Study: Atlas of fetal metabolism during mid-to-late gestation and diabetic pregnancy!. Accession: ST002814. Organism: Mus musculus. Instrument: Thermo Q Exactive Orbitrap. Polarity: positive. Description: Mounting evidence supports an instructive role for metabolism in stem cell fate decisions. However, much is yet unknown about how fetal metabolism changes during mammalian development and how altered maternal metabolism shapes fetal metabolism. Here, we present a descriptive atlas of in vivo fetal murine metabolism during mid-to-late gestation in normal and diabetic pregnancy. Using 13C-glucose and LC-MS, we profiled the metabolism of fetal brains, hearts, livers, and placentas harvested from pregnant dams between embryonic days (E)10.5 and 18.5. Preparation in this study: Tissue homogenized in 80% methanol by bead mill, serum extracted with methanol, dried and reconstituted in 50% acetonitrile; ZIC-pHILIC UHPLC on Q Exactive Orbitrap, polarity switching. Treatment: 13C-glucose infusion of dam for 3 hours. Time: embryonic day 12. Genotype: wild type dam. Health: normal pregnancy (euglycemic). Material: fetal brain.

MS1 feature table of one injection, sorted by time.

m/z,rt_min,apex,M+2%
166.0493,3.04,1.3e4,-
384.2192,3.04,1.2e4,-
283.1025,3.09,8.7e4,-
212.0630,3.09,7.5e4,-
206.0804,3.09,7.1e4,-
220.0292,3.09,6.9e4,-
220.0840,3.09,6.6e4,-
312.1289,3.09,4.5e4,-
168.1014,3.09,3.1e4,-
232.0593,3.09,3.0e4,-
377.1439,3.09,2.4e4,-
203.1020,3.09,2.3e4,-
252.0475,3.09,1.9e4,-
223.1071,3.09,1.6e4,-
118.1225,3.09,1.6e4,-
113.0709,3.09,1.4e4,-
194.1379,3.09,1.2e4,-
216.1589,3.09,1.1e4,-
151.0609,3.14,4.7e4,-
234.1555,3.14,4.6e4,-
164.0912,3.14,2.5e4,-
243.1364,3.14,1.7e4,-
232.1690,3.14,1.2e4,-
323.1798,3.20,1.6e5,-
220.1059,3.20,7.7e4,-
220.2023,3.20,7.6e4,-
220.1547,3.20,7.5e4,-
246.1134,3.20,6.7e4,-
220.1274,3.20,5.2e4,-
274.1638,3.20,3.3e4,-
211.1433,3.20,3.0e4,-
220.1315,3.20,2.6e4,-
177.1115,3.20,2.2e4,-
145.0967,3.20,1.4e4,-
104.0988,3.20,1.3e4,-
147.1010,3.20,1.1e4,-
264.1582,3.20,1.1e4,-
453.1857,3.25,6.8e4,-
461.2085,3.25,5.2e4,-
150.1120,3.25,4.4e4,-
265.1747,3.25,1.2e4,-
220.0807,3.30,8.8e4,-
220.2057,3.30,5.7e4,-
220.0323,3.30,5.4e4,-
116.0705,3.30,5.3e4,-
324.0900,3.30,5.0e4,-
113.0345,3.30,4.2e4,-
221.1145,3.30,4.0e4,-
220.1027,3.30,2.9e4,-
232.2489,3.30,2.0e4,-
272.1162,3.30,1.9e4,-
238.0916,3.30,1.9e4,-
156.9979,3.30,1.9e4,-
220.0994,3.30,1.6e4,-
323.0939,3.30,1.4e4,-
277.0937,3.30,1.3e4,-
353.2055,3.30,1.1e4,-
258.0727,3.36,1.0e5,-
165.0857,3.36,4.6e4,-
479.1901,3.36,4.2e4,-
305.1230,3.36,3.1e4,-
281.2938,3.36,2.8e4,-
324.1833,3.36,2.5e4,-
227.1016,3.36,1.5e4,-
177.0652,3.36,1.2e4,-
202.1067,3.41,1.6e5,-
220.1082,3.41,8.2e4,-
184.0962,3.41,6.8e4,-
271.1128,3.41,3.8e4,-
273.1196,3.41,3.3e4,-
264.0807,3.41,2.5e4,-
390.2216,3.41,2.3e4,-
220.0726,3.41,2.3e4,-
238.1791,3.41,1.7e4,-
245.1173,3.41,1.6e4,-
98.0232,3.41,1.6e4,-
269.0997,3.41,1.6e4,-
415.2093,3.41,1.5e4,-
147.0757,3.41,1.2e4,-
110.0713,3.41,1.0e4,-
220.1515,3.46,8.0e4,-
220.0772,3.46,3.4e4,-
220.1623,3.46,2.3e4,-
256.1169,3.46,2.2e4,-
220.1388,3.46,2.2e4,-
245.0943,3.46,2.0e4,-
346.0721,3.46,1.9e4,-
173.0915,3.46,1.7e4,-
257.1118,3.46,1.5e4,-
191.1020,3.46,1.4e4,-
279.1003,3.46,1.4e4,-
391.9589,3.46,1.4e4,-
150.1201,3.46,1.3e4,-
396.9143,3.46,1.1e4,-
258.1074,3.52,2.1e5,-
212.0719,3.52,2.7e4,-
220.0929,3.52,2.3e4,-
280.1615,3.52,1.4e4,-
196.0631,3.52,1.3e4,-
255.1440,3.52,1.2e4,-
